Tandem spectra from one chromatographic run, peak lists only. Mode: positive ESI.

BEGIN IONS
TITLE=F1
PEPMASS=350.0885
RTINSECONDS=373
122.0567 6
143.0322 7
159.0786 8
166.0464 8
168.0446 26
168.0642 9
173.0389 17
180.0715 8
186.0506 7
201.0625 6
224.0874 22
228.0889 19
230.0447 21
242.0994 100
END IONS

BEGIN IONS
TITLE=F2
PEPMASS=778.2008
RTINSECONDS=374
260.0246 13
282.0611 5
301.0393 47
421.0756 100
421.0943 28
541.1057 61
541.1258 77
541.1562 18
658.1028 15
658.1285 85
658.1722 18
778.1982 27
END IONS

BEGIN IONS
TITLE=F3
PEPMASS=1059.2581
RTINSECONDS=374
560.1326 3
582.1031 1
680.1478 13
680.1763 4
702.1072 4
702.1407 1
800.1551 12
800.1879 33
800.3096 3
819.1736 5
822.2038 6
868.2358 1
939.2099 30
1059.2605 100
END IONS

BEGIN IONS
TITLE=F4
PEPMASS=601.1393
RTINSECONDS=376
192.0238 14
284.0839 2
312.0640 16
312.0783 2
361.0607 100
467.1306 12
467.1632 16
481.1021 46
END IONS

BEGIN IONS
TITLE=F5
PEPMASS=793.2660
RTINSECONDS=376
177.0554 14
361.0586 6
441.2015 17
467.1699 13
481.0917 7
607.0450 8
617.2409 100
END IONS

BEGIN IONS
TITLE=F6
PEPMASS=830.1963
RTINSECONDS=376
441.1749 7
441.2067 5
467.1638 3
470.0926 4
617.2407 18
710.1495 32
710.1744 23
793.2590 7
793.2946 5
830.2056 100
END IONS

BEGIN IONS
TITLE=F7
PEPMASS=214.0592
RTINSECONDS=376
95.0588 100
108.0638 89
110.0660 18
134.0973 13
END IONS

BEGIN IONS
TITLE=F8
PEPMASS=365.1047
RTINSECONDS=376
159.0765 48
172.1062 38
194.1101 53
203.0984 54
305.0895 100
329.1713 52
359.1154 90
END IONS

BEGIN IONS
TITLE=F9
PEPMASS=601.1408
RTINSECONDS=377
192.0228 13
312.0660 23
361.0605 100
481.1053 75
601.1422 11
END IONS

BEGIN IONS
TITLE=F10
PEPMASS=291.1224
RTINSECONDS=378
60.0787 9
84.0473 5
85.0274 100
86.0305 28
101.0576 15
111.0436 37
112.0469 44
129.0553 13
130.0577 21
144.0327 6
144.1010 9
145.1049 6
171.0482 10
214.0780 21
END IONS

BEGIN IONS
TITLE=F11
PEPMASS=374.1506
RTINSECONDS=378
46.0657 3
98.9811 13
149.1081 12
167.0777 21
180.1068 6
192.1110 71
198.0813 16
199.0712 3
199.0940 12
210.1238 6
215.0512 10
254.1108 100
356.1467 8
365.0975 17
END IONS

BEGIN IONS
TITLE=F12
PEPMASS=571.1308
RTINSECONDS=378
162.0066 5
282.0567 24
331.0493 100
430.1538 25
430.1640 8
451.0872 17
451.1119 30
END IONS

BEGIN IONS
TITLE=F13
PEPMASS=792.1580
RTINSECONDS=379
130.0914 16
331.1012 9
552.0795 100
672.0992 67
672.1180 61
END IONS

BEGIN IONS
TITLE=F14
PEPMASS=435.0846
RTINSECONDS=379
118.0860 11
124.0414 23
127.0980 26
149.0695 25
167.0793 19
193.0606 17
194.0403 11
211.0673 41
233.0498 100
272.0329 42
277.0979 15
353.0923 32
355.0638 14
373.0827 28
END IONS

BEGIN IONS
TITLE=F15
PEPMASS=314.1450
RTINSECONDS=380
84.0440 18
85.0277 13
97.0277 8
98.0602 5
126.0549 28
130.0502 100
147.0757 25
172.0608 17
192.0660 8
208.0609 16
225.0854 5
238.0724 9
265.0246 15
281.0540 78
END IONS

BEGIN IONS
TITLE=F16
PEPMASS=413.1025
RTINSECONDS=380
126.0548 26
130.0491 100
147.0778 38
172.0588 36
189.0898 20
192.0676 24
208.0627 23
231.0117 30
238.0725 21
293.1152 44
332.0620 27
342.0468 30
360.0562 25
395.0864 19
END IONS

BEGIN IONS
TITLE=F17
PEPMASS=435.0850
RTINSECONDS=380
127.0967 60
147.0739 17
149.0686 28
193.0571 22
211.0661 34
233.0493 100
247.0089 36
255.0335 21
272.0343 36
280.1213 18
353.1058 45
373.0938 27
378.0818 17
391.0997 82
END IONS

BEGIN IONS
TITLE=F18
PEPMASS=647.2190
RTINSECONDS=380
167.0805 4
211.0739 20
331.1174 29
339.0966 40
356.1111 5
357.1033 5
379.1324 11
397.1548 6
415.1428 19
423.1822 4
455.2409 4
459.1422 100
527.1831 9
647.2236 64
END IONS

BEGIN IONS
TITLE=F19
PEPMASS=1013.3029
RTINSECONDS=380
233.0576 2
353.0929 16
421.1219 1
563.1387 1
653.1665 1
683.1793 2
683.1908 1
773.1944 1
773.2307 2
893.2530 21
893.2875 8
893.3158 3
894.2698 1
1013.3071 100
END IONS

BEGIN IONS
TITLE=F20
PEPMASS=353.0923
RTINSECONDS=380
62.9801 2
104.0094 4
116.9926 5
158.0162 5
171.0510 5
172.0341 3
175.0201 8
189.0611 4
191.0415 11
215.0402 10
233.0522 100
END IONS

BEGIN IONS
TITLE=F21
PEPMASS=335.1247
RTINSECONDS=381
84.0413 20
126.0553 34
128.0730 21
130.0504 100
142.0485 23
172.0587 29
184.0726 27
192.0603 30
236.0734 22
238.0847 23
254.0926 27
272.0921 19
282.0856 25
291.1668 35
END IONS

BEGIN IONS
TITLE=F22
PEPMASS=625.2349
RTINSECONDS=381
112.0762 34
147.0760 34
189.0906 24
229.1212 23
232.1181 33
271.1305 68
273.1091 20
299.1042 26
317.1181 100
355.1601 45
401.1374 69
419.1400 66
437.1568 38
607.2489 67
END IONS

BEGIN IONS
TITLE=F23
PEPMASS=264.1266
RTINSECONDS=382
84.0440 30
85.0277 26
85.0480 10
86.0329 8
87.0327 11
90.0533 12
107.0601 11
122.0700 14
124.0869 10
132.0764 35
174.1004 12
190.0978 100
220.1053 13
246.0868 19
END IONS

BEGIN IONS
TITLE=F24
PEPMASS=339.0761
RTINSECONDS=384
70.0644 11
113.0707 10
115.0569 12
159.0759 25
159.9978 16
160.0783 18
173.0371 10
202.0853 12
219.0345 100
238.0888 10
240.1053 11
255.0941 9
273.1092 13
286.1152 12
END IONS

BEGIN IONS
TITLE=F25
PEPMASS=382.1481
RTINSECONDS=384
70.0642 98
110.0711 11
129.0560 10
154.0887 16
182.0788 100
189.0555 14
198.0924 12
210.0923 27
219.0722 6
232.0677 10
262.0698 15
262.0851 36
302.1097 7
371.1305 16
END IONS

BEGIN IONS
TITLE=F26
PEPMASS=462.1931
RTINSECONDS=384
73.0453 5
147.0627 9
207.0280 9
324.9881 13
340.9909 6
341.0158 100
341.0430 4
429.0775 10
429.1041 17
END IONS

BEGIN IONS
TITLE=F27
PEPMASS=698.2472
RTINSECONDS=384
221.0917 15
295.1057 20
339.0906 12
360.1311 3
369.1383 5
458.1278 45
535.1225 12
578.1361 6
578.1663 100
698.2371 17
END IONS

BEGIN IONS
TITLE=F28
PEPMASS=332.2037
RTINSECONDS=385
97.0755 19
109.0751 49
124.0856 13
125.0703 14
126.1023 7
138.1018 6
168.1125 55
170.0928 11
204.1134 13
247.1292 11
252.1329 27
270.1462 10
272.1860 10
288.1577 100
END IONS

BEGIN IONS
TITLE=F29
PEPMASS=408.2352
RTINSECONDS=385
78.9821 3
130.0987 8
208.0950 6
253.1183 11
408.2346 100
END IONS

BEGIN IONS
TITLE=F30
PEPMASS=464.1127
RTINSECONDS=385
127.0976 78
153.0673 19
154.1005 17
171.1369 54
178.0979 60
240.0932 99
247.0072 21
262.0788 100
284.0572 26
308.0610 55
343.0171 71
368.1321 32
382.1171 40
431.0829 19
END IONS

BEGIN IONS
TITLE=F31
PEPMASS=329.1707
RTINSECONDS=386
98.9836 100
153.1064 4
159.0456 7
194.0868 6
245.0690 8
251.1134 3
265.0239 9
265.1306 7
281.0489 27
281.0596 18
293.1263 9
294.0615 17
299.0757 6
329.1709 8
END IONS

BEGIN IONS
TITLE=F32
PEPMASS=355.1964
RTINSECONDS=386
70.0663 12
85.0268 23
97.0249 10
137.0649 6
334.1838 100
END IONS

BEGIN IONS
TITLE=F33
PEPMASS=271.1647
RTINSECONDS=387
70.0626 4
83.0488 7
84.0796 7
94.0641 6
101.0625 4
108.0797 2
112.0756 7
126.0921 4
136.0767 17
153.1060 3
154.0823 11
171.1158 3
227.0838 4
271.1649 100
END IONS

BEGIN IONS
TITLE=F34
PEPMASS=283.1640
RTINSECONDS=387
81.0315 18
83.0474 20
83.0574 45
85.0260 5
97.0303 10
121.0690 11
128.0720 6
183.1131 67
267.0169 40
271.1629 16
283.1682 100
END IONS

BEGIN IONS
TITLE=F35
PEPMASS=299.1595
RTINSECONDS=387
70.0628 9
73.0412 8
75.0230 11
83.0452 7
110.0722 10
163.0837 15
181.0959 13
199.1063 17
209.0281 28
209.1233 7
209.1320 21
250.9876 19
267.0207 71
283.0486 100
END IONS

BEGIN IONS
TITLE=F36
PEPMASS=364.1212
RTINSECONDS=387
113.0728 4
124.0337 6
143.0309 26
162.0137 17
172.0801 6
181.0902 9
201.0898 4
208.0625 10
244.0800 100
311.1001 11
328.0782 5
328.0973 6
329.1287 6
364.1224 22
END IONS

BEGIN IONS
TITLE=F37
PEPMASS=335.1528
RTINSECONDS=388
70.0631 100
84.0444 11
84.0830 4
85.0254 8
112.0749 13
112.0906 9
114.0536 18
114.1031 9
130.0488 19
171.1268 29
230.1600 12
299.1082 14
END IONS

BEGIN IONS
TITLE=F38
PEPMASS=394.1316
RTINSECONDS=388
46.0638 2
124.0381 4
143.0328 38
192.0242 7
244.0828 100
252.1093 5
256.0862 34
317.0710 6
364.1315 6
376.1219 9
376.1353 36
END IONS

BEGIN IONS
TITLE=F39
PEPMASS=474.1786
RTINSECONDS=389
70.0633 7
327.1192 100
327.1369 35
345.1448 8
END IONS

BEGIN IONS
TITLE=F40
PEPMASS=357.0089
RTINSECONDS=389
99.0908 7
142.0771 12
143.0834 22
160.0602 11
213.0296 10
247.0930 5
247.1040 11
267.0080 11
278.1012 40
296.9927 24
310.9901 18
311.0096 33
325.2080 12
357.0036 100
END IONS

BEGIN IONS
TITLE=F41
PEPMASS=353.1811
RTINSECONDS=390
57.0673 10
62.9808 4
70.0655 5
152.0768 10
153.0608 10
158.0184 14
170.0853 7
191.0385 17
191.0444 8
198.0845 27
215.0374 8
233.0529 69
353.1856 100
END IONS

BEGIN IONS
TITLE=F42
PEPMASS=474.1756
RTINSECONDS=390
327.1235 100
456.1754 13
474.1789 46
END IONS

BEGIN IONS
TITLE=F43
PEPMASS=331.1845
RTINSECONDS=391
98.9824 35
137.0664 28
149.0663 71
151.0467 19
193.0586 26
194.0413 23
201.0614 21
204.0849 54
211.0706 100
251.0998 23
269.1102 24
287.1181 61
296.0754 33
314.0853 46
END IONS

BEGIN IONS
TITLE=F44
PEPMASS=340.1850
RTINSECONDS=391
70.0679 8
143.0314 15
147.0183 12
158.0696 46
162.0842 16
176.0799 13
178.0573 10
180.1066 66
201.0541 11
220.0723 45
223.1112 100
227.0871 8
260.0983 12
296.1241 43
END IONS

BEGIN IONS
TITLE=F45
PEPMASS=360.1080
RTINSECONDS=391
92.0454 10
135.0878 9
135.0947 16
153.0620 22
178.0935 55
204.0842 17
220.0688 9
223.0705 25
223.1104 33
240.0982 100
298.1476 11
299.1177 9
316.1517 12
342.1235 14
END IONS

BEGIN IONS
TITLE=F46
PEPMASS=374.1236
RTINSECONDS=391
46.0651 25
178.0957 8
240.1037 27
254.1190 100
315.1637 51
374.1236 22
END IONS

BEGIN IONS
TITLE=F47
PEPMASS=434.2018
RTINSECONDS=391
149.0275 14
254.0028 100
416.1718 23
END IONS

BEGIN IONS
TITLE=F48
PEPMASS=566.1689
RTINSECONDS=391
375.0740 16
501.2121 65
566.1720 100
END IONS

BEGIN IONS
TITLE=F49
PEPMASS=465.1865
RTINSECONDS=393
85.0973 5
344.0182 57
385.1729 51
447.1735 22
465.1909 100
END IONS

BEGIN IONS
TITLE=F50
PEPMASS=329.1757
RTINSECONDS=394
86.0584 3
98.9831 100
121.0668 2
122.0713 16
144.0600 2
182.0985 2
191.0520 3
200.0990 16
248.1132 3
311.1425 6
END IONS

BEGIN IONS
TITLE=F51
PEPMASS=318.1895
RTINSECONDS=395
81.0318 9
83.0593 36
95.0595 88
109.0619 10
110.0703 34
111.0542 25
112.0869 14
154.0964 100
156.0755 30
190.0973 53
198.0867 11
202.0929 9
220.1087 9
238.1185 42
END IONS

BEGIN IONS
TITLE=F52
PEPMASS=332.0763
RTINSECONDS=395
95.0596 7
97.0747 28
109.0752 65
124.0850 21
125.0699 15
126.1025 13
138.1036 11
168.1121 96
170.0917 17
204.1128 23
234.1242 11
252.1355 38
270.1470 8
288.1576 100
END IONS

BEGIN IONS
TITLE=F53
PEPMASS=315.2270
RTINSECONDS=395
73.0461 4
95.0559 5
96.0687 6
109.0755 18
111.0533 4
124.0860 4
126.1001 13
153.0625 9
170.0885 16
194.0848 4
266.0233 23
281.0519 5
282.0516 100
300.0519 7
END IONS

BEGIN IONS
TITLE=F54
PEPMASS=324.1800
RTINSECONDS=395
46.0645 13
57.0686 3
122.0668 3
149.0224 5
171.0766 4
201.0494 5
204.1209 4
220.1390 9
266.0272 4
279.0960 26
280.1554 100
282.0508 27
315.2340 3
324.1819 92
END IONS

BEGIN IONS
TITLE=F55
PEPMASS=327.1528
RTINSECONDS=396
55.0526 8
83.0482 3
98.9831 100
109.0423 9
127.0496 12
150.0586 5
153.0655 3
165.0708 9
209.0923 87
227.0959 2
227.1062 9
248.0957 2
327.1572 49
END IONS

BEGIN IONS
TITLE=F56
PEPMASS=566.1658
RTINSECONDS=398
182.0874 61
198.0903 21
233.0457 46
317.0272 100
522.1984 34
END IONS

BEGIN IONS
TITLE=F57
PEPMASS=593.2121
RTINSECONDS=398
447.1730 89
549.2529 33
566.1703 100
END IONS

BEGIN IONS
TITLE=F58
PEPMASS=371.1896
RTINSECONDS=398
45.0436 5
69.0332 6
71.0860 8
72.0786 2
73.0453 2
83.0493 2
90.0550 2
101.0594 18
111.0438 22
129.0539 44
156.0725 3
218.0596 3
239.0778 4
371.1915 100
END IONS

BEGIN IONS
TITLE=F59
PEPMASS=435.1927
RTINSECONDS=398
118.0828 6
143.0293 12
195.1084 100
207.0992 6
229.0803 25
230.0177 7
233.0497 21
252.1238 13
280.1286 11
315.1534 58
371.1921 16
373.0737 7
391.1333 6
393.0946 6
END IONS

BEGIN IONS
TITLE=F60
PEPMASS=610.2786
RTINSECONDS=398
147.0671 2
221.0868 10
266.9977 4
281.0515 14
355.0731 100
400.9858 6
415.0201 3
415.0435 5
489.0484 7
610.2872 8
END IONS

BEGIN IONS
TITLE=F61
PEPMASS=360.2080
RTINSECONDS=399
153.0617 18
154.0411 37
168.0612 10
178.0966 73
181.0643 9
196.1070 44
204.0828 32
223.0697 35
240.0991 100
280.1227 15
316.1534 14
342.1413 10
343.1090 37
360.2130 27
END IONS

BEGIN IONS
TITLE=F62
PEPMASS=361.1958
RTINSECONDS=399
70.0646 26
85.0301 7
154.0449 10
199.0982 100
223.0745 47
240.0988 61
241.0947 92
270.1548 65
271.1614 26
271.1692 65
305.1270 14
317.2330 14
END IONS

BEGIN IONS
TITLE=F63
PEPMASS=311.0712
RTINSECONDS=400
46.0640 9
97.0263 8
120.0111 24
121.0136 15
128.0726 16
130.0480 11
147.0775 9
148.0416 100
149.0451 48
223.9764 36
227.1003 9
247.1066 18
275.1154 8
293.1492 10
END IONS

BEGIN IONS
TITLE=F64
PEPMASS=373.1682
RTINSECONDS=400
46.0651 50
73.0468 98
148.0450 60
149.0424 100
253.1155 26
END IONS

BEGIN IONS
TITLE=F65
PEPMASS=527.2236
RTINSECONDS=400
162.1122 4
185.0826 8
219.0624 10
219.0752 2
278.1462 100
363.1930 3
365.1058 6
407.1462 9
407.1645 20
424.1684 12
465.2413 23
483.2473 67
527.2303 27
END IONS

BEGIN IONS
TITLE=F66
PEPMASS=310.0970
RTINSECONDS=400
74.0047 4
97.0273 4
101.9998 5
120.0106 21
130.0499 5
131.0537 4
148.0416 100
209.0612 5
210.0810 2
226.0756 4
274.1250 3
310.0937 14
END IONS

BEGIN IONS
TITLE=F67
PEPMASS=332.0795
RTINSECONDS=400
97.0757 32
109.0750 87
114.1034 8
124.0869 20
125.0713 19
126.1014 13
138.1012 13
168.1123 100
170.0936 12
204.1121 22
212.1011 8
252.1364 49
270.1430 14
288.1567 84
END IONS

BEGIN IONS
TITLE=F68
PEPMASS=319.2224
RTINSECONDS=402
84.0664 28
95.0587 43
96.0631 46
110.0715 24
111.0534 27
122.0707 29
125.0920 29
155.0987 100
156.0755 49
191.0978 82
198.0844 29
213.1303 30
239.1135 72
319.2190 37
END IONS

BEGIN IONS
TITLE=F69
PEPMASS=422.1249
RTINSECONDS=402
138.0537 10
143.0341 22
154.0987 8
156.0766 7
189.0860 8
198.0733 5
258.0953 29
260.0826 7
302.0872 34
302.1414 7
324.0892 8
360.1224 5
378.1432 8
422.1280 100
END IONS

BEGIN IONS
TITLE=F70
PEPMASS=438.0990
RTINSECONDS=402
45.0459 27
112.0859 49
128.9529 15
133.0840 46
143.0819 80
149.0191 16
353.0961 100
422.1348 82
END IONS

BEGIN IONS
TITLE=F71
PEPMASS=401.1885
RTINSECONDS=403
128.1047 11
155.0154 28
202.0749 43
207.1134 7
212.1253 22
221.0820 23
230.1393 46
248.1455 100
281.1436 17
319.1095 27
342.9073 14
347.1183 47
365.1094 29
401.1880 10
END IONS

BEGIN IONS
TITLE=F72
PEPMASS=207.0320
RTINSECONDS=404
43.0166 4
45.0443 100
57.0332 3
61.0283 8
69.0328 30
73.0281 4
81.0322 8
85.0278 35
97.0275 17
99.0434 3
109.0279 4
133.0126 4
147.0667 4
190.9996 4
END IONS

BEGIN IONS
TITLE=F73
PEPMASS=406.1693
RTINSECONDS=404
84.0801 11
110.0712 13
111.0459 17
127.1020 29
205.0994 85
207.0318 20
223.0553 30
223.0679 6
223.1065 42
281.0520 100
308.0920 14
344.1804 22
360.1573 23
360.1720 38
END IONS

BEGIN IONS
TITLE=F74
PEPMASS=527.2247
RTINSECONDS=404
85.0235 2
162.1201 3
219.0677 5
278.1431 100
278.1654 3
290.1402 3
340.8828 12
363.1872 5
407.1533 85
407.1841 32
483.2231 8
483.2461 33
491.2120 4
510.2643 6
END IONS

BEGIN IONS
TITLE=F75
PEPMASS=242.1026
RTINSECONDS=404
80.0487 100
97.0756 10
98.9764 13
107.0802 5
109.0730 13
110.0797 21
126.0648 6
126.1068 6
142.1606 10
153.0810 6
171.0857 7
209.0288 22
225.1216 16
242.1010 10
END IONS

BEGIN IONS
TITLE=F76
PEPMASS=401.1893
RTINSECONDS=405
98.9810 22
155.0097 100
182.0872 23
203.0737 45
212.1255 17
220.0806 47
221.0840 36
221.0972 13
229.0499 18
234.9740 50
248.1529 97
272.1068 24
365.1323 28
383.1404 17
END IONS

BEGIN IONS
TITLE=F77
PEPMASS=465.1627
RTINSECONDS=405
46.0648 2
171.1389 5
184.0878 100
228.0831 17
310.1286 3
341.0242 16
341.9900 10
342.0193 10
343.0235 13
344.0199 44
421.1842 14
END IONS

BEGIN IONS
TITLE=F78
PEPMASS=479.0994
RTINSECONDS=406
68.9937 3
70.0634 6
132.0655 10
229.1186 100
251.1008 19
261.1328 5
307.1345 25
308.1142 3
324.1555 5
461.2177 2
END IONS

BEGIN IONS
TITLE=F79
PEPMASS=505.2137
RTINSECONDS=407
70.0648 11
155.0814 30
169.0968 54
189.0828 21
197.0917 49
233.0934 15
263.0977 13
281.1166 15
286.1387 49
343.1548 8
367.1677 29
385.1732 100
421.1822 18
505.2130 14
END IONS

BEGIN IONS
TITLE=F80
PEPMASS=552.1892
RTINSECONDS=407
197.0856 2
221.0744 8
229.1257 9
233.0955 6
286.1334 9
290.0728 14
355.0731 39
379.1608 8
534.1432 30
550.4836 10
552.1971 100
END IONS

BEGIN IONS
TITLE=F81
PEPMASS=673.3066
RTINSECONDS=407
454.2393 8
511.2481 13
553.2626 100
619.2552 36
637.2776 24
655.2745 10
673.2980 25
END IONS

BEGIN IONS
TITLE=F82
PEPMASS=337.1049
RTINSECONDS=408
70.0623 23
78.9853 26
88.0373 12
112.0722 36
114.0956 7
137.0590 18
154.0846 17
173.1354 28
175.1123 12
178.0818 8
182.0804 100
209.1208 18
253.1129 20
253.1241 15
END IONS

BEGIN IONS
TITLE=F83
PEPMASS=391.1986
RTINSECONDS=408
57.0693 2
70.0639 7
71.0880 12
114.0886 15
142.1382 9
149.0221 100
170.1241 5
201.1695 73
227.1656 11
259.1409 14
260.1307 29
329.2055 6
END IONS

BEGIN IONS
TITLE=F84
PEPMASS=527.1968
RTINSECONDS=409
118.0406 16
201.1658 4
407.1602 100
467.2353 6
527.1986 34
END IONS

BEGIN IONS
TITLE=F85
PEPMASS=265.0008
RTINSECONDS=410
84.0478 9
120.0774 11
149.0262 9
196.9649 65
219.1086 4
223.9547 15
223.9772 100
251.9816 12
END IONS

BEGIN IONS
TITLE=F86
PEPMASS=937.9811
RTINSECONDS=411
363.0187 4
478.0225 46
575.9714 16
576.0010 22
593.0084 100
593.0356 10
END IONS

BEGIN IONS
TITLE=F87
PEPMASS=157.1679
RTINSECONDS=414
57.0529 11
58.0639 8
68.0490 3
82.0531 25
83.0571 43
84.0609 44
84.0750 20
93.0449 32
94.0441 67
110.0733 38
111.0736 100
112.0662 12
END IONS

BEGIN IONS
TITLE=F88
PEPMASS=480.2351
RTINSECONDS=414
46.0653 3
98.9840 19
252.1176 6
252.1305 9
273.1338 12
280.1216 100
281.0476 44
355.0731 42
359.0763 7
400.1412 45
417.1724 31
444.1866 63
END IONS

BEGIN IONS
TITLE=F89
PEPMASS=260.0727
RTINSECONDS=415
70.0669 10
81.0435 33
97.0741 30
98.0704 100
98.0805 21
98.9728 24
112.0774 6
126.0777 7
136.9227 18
140.0292 18
142.0899 15
143.0346 37
232.1202 19
242.1091 29
END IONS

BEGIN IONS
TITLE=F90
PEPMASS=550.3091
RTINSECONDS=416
209.0877 9
342.2348 33
378.1700 46
501.1942 100
515.2183 14
END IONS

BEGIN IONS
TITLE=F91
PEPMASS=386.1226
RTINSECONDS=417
128.1105 12
318.1344 19
327.0823 19
335.1517 76
369.1303 100
END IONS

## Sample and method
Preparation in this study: UPLC-QTOF-MS of vinegar, positive mode.
Study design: Metabolites in vinegar were profiled by UPLC-QTOF-MS.
Run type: pooled QC
Method: positive mode UPLC-QTOF
Data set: Analysis of metabolites in vinegar using UPLC-Qtof-MS
